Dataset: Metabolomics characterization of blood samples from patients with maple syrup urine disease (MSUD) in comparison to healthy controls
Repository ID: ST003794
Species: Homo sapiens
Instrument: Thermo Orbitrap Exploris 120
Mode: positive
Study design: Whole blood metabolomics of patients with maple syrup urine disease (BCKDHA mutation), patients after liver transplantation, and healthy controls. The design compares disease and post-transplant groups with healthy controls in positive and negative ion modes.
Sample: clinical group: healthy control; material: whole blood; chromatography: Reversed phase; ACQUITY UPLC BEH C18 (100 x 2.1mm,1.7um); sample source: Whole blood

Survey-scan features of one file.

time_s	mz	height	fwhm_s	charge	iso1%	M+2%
62	90.5260	2.7e6	6	-	-	-
62	99.5124	1.6e6	4	-	-	-
62	182.0811	5.5e7	3	1	0	1
62	183.0845	5.5e6	3	1	4	-
62	136.0758	2.1e6	3	1	9	-
63	315.0799	2.0e7	40	1	11	-
63	165.0546	1.1e7	3	1	10	1
63	68.1292	2.0e6	1	-	-	-
63	326.0566	2.3e6	7	-	-	-
64	68.1292	3.8e6	1	-	-	-
64	307.0834	5.4e8	5	2	26	-
64	76.7712	1.6e6	5	-	-	-
64	613.1595	7.1e7	4	1	24	8
64	320.0912	4.6e6	3	1	15	5
64	484.1169	2.2e6	4	1	17	12
65	202.0777	2.2e6	26	-	-	-
69	349.1176	1.8e7	4	1	12	5
71	90.5260	2.7e6	4	-	-	-
71	132.1020	2.8e6	2	-	-	-
72	235.0925	2.3e6	18	-	-	-
73	132.1020	1.1e7	1	-	-	-
74	86.0966	1.1e7	1	1	4	-
74	133.1053	3.3e6	2	1	4	-
75	132.1020	4.8e7	4	1	7	-
75	86.0966	1.1e7	4	-	-	-
75	79.0179	1.9e6	6	-	-	-
76	90.5260	2.3e6	2	-	-	-
77	79.0179	2.0e6	2	-	-	-
78	90.5260	2.4e6	4	-	-	-
79	132.1020	1.8e7	3	-	-	-
79	79.0179	2.1e6	16	-	-	-
81	90.5260	2.2e6	3	-	-	-
81	86.0966	7.3e6	1	-	-	-
81	176.0376	4.8e6	4	1	7	5
82	133.1053	5.8e6	1	-	-	-
83	132.1019	9.2e7	2	1	0	-
83	86.0966	1.7e7	2	1	4	-
83	86.0966	1.6e7	1	1	5	-
83	133.1053	6.2e6	3	1	2	-
84	86.0966	1.2e7	3	-	-	-
84	403.2327	2.2e6	41	-	-	-
85	132.1020	5.2e7	5	-	-	-
86	158.9613	2.0e6	20	-	-	-
86	90.5260	1.9e6	5	-	-	-
89	90.5260	1.8e6	1	-	-	-
89	86.0966	6.2e6	4	-	-	-
89	90.5260	1.7e6	5	-	-	-
90	158.9613	2.0e6	2	-	-	-
91	346.0094	2.7e6	27	1	9	-
91	235.0925	2.2e6	4	-	-	-
93	158.9613	2.4e6	2	-	-	-
93	266.9666	1.9e6	26	-	-	-
94	328.5949	9.7e6	1	-	-	-
94	327.5964	7.8e7	1	2	29	-
94	188.1155	3.5e7	1	2	19	-
94	241.1547	3.3e7	1	1	13	-
94	229.1547	1.4e7	1	1	11	-
94	376.6148	6.5e6	1	2	35	-
94	375.2239	6.2e6	1	1	17	-
94	654.1865	4.8e6	1	1	24	-
94	388.1096	2.2e6	1	2	31	-
94	245.6290	2.1e6	1	-	-	-
94	516.7277	2.1e6	1	2	36	-
94	336.1040	1.7e6	1	-	-	-
94	329.0957	1.6e6	1	-	-	-
94	380.1122	1.6e6	1	-	-	-
94	307.0832	8.9e7	1	2	25	-
94	218.1387	3.5e7	1	1	11	4
94	349.0545	2.1e7	1	1	10	2
94	613.1597	7.9e6	1	1	24	6
94	308.0813	6.2e6	1	2	20	-
94	137.0459	4.5e6	1	-	-	-
94	262.1649	3.8e6	1	-	-	-
94	261.1445	2.9e6	1	-	-	-
94	260.1969	2.4e6	1	-	-	-
94	162.0584	2.4e6	1	-	-	-
94	122.0966	2.3e6	1	-	-	-
94	153.0659	2.0e6	1	-	-	-
94	288.1013	1.6e6	1	-	-	-
95	709.9353	1.8e7	2	1	2	3
95	710.0784	1.6e7	2	-	-	-
95	828.0901	1.6e7	2	3	75	-
95	827.9230	1.2e7	2	3	137	-
95	621.4443	6.4e6	1	-	-	-
95	827.7561	4.2e6	2	1	82	-
95	710.5081	3.8e6	1	-	-	-
95	621.8199	2.0e6	1	-	-	-
95	166.0862	3.4e8	1	1	10	-
95	120.0810	4.5e7	1	1	8	-
95	709.7921	1.3e7	2	1	5	-
95	710.2216	1.3e7	2	-	-	-
95	710.3647	7.3e6	2	-	-	-
95	621.3190	6.6e6	1	-	-	-
95	621.5696	5.6e6	1	-	-	-
95	209.0921	5.6e6	1	1	10	-
95	621.1938	5.3e6	1	2	70	-
95	709.6488	5.0e6	2	1	34	-
95	149.0598	2.4e6	1	-	-	-
95	621.0684	2.4e6	2	1	21	-
95	195.1228	1.9e6	1	-	-	-
95	279.6861	5.7e6	1	2	30	-
95	215.0485	4.5e6	1	1	9	-
96	445.1389	1.3e7	2	1	18	4
96	173.1285	2.5e6	2	-	-	-
96	654.2082	2.4e6	2	1	25	-
96	233.1496	1.8e6	2	1	12	-
96	99.5125	1.7e6	5	-	-	-
96	185.1285	5.7e6	2	1	9	-
96	232.1543	4.1e6	2	1	13	5
96	90.5260	2.2e6	4	-	-	-
96	239.1490	2.1e6	2	-	-	-
96	205.0971	8.5e7	2	1	13	1
96	188.0706	7.0e7	1	1	12	-
96	181.0720	3.0e7	2	1	7	-
96	231.1703	2.8e6	2	1	14	-
97	695.7595	2.7e6	1	-	-	-
97	247.1441	4.2e7	1	1	15	-
97	714.6436	1.9e7	2	-	-	-
97	779.5198	1.9e7	2	-	-	-
97	779.6107	1.8e7	2	-	-	-
97	779.4288	1.5e7	2	-	-	-
97	779.7017	1.4e7	2	-	-	-
97	857.4710	1.4e7	2	-	-	-
97	857.3710	1.2e7	2	-	-	-
97	857.5713	1.1e7	2	-	-	-
97	659.8254	1.1e7	2	-	-	-
97	857.2709	1.0e7	2	2	66	-
97	779.3378	8.8e6	2	-	-	-
97	779.8837	8.1e6	1	-	-	-
97	952.5225	7.5e6	2	-	-	-
97	952.4111	6.3e6	2	-	-	-
97	952.8565	5.8e6	1	-	-	-
97	952.7451	5.1e6	2	-	-	-
97	660.0566	5.1e6	2	-	-	-
97	779.9751	4.3e6	2	-	-	-
97	779.2466	4.2e6	2	1	15	-
97	952.2998	3.9e6	2	3	191	-
97	857.8721	3.6e6	2	-	-	-
97	857.0703	2.8e6	2	1	50	-
97	660.1337	2.8e6	1	-	-	-
97	695.9600	2.7e6	1	-	-	-
97	780.0664	2.4e6	2	-	-	-
97	579.9671	2.2e6	1	3	68	-
97	857.9720	2.0e6	1	-	-	-
97	659.5171	1.9e6	1	-	-	-
97	953.0794	1.8e6	2	-	-	-
97	246.1701	1.8e6	1	-	-	-
97	696.1606	1.8e6	1	-	-	-
97	245.1860	1.7e6	1	-	-	-
97	227.1754	1.6e6	1	-	-	-
97	714.7270	1.9e7	1	-	-	-
97	714.5604	1.5e7	2	3	67	-
97	779.7926	1.3e7	2	-	-	-
97	659.7484	1.1e7	1	-	-	-
97	714.9770	9.8e6	1	-	-	-
97	659.9025	9.7e6	1	-	-	-
97	714.4769	9.5e6	2	3	165	-
97	659.6715	8.5e6	2	-	-	-
97	659.9796	6.4e6	2	-	-	-
97	857.1706	6.4e6	2	2	138	-
97	659.5942	5.9e6	2	-	-	-
97	714.3932	5.1e6	2	1	5	-
97	715.0611	4.9e6	2	-	-	-
97	524.5125	1.6e6	1	2	51	-
97	793.9758	2.0e6	2	-	-	-
98	694.9797	4.5e6	2	-	-	-
98	694.8543	3.0e6	2	2	45	-
98	695.1051	2.9e6	2	-	-	-
98	617.8712	2.5e6	2	-	-	-
98	794.1193	2.4e6	2	-	-	-
98	694.7292	2.3e6	2	2	86	-
98	617.7600	2.1e6	2	-	-	-
98	794.2631	2.0e6	2	-	-	-
98	687.8520	1.7e6	2	-	-	-
99	241.2036	4.2e6	2	2	26	-
99	195.0877	2.1e7	2	1	8	-
99	188.0706	8.7e6	1	-	-	-
99	205.0972	8.7e6	1	-	-	-
99	181.0720	3.4e6	1	-	-	-
99	265.1183	2.7e6	2	-	-	-
99	756.4968	1.8e6	3	-	-	-
99	293.0980	7.5e6	5	-	-	-
99	904.9296	2.5e6	2	-	-	-
99	260.1856	2.3e6	2	-	-	-
99	840.2917	1.7e6	2	-	-	-
100	361.1395	4.2e6	3	1	22	-
100	904.8524	2.3e6	2	-	-	-
100	434.1955	2.2e6	2	-	-	-
100	840.4342	2.0e6	2	-	-	-
100	904.7746	1.9e6	2	-	-	-
100	966.2760	1.9e6	2	3	134	-
100	236.1677	1.9e6	3	-	-	-
100	904.6980	1.9e6	3	-	-	-
100	202.0777	2.5e6	57	-	-	-
100	966.4998	2.4e6	2	-	-	-
100	905.0050	1.9e6	3	-	-	-
100	904.6183	1.7e6	1	-	-	-
100	966.8333	1.6e6	2	-	-	-
100	286.2013	7.2e6	3	1	14	-
100	469.1235	3.5e6	3	2	48	-
